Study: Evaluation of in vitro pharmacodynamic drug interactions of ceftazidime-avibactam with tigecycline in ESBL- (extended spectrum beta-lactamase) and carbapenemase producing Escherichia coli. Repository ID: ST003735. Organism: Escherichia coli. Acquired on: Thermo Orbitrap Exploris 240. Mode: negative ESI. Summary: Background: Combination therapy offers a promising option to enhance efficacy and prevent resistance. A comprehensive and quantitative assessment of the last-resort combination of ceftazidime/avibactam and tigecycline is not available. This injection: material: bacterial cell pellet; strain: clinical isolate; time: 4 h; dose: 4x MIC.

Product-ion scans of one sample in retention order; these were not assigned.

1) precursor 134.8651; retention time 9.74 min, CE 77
56.4757;4 | 61.6756;3 | 102.3781;4 | 123.9928;3 | 134.8655;100

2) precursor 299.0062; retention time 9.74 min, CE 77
50.4919;34 | 52.3571;45 | 59.0140;100 | 70.1709;41 | 130.7190;39 | 208.1444;36 | 217.0024;98

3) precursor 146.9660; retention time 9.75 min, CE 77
61.9885;100

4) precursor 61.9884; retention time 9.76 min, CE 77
45.9935;7 | 61.9885;100

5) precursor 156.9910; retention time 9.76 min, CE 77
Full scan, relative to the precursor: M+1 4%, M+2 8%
41.9196;5 | 59.0139;100

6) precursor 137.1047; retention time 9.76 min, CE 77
75.6720;13 | 85.5472;8 | 94.9805;9 | 137.1048;100

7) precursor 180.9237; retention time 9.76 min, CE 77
41.0966;21 | 63.9586;24 | 64.7635;23 | 68.9074;22 | 70.8262;23 | 83.0254;100 | 94.4167;21

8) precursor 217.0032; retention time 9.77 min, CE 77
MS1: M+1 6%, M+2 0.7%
59.0139;100 | 174.9926;31 | 217.0034;10

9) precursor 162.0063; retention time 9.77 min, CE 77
61.9885;100 | 64.6142;12 | 66.5821;11 | 71.1867;11 | 89.5600;13

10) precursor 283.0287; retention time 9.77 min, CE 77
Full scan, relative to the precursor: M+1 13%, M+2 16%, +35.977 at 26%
59.0140;100 | 85.0292;29 | 96.1083;28 | 201.0246;53

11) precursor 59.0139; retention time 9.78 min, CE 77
59.0138;100

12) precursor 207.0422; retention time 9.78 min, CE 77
61.9885;100 | 72.6403;7 | 73.8466;6 | 122.0643;13 | 143.5758;7 | 162.7896;7
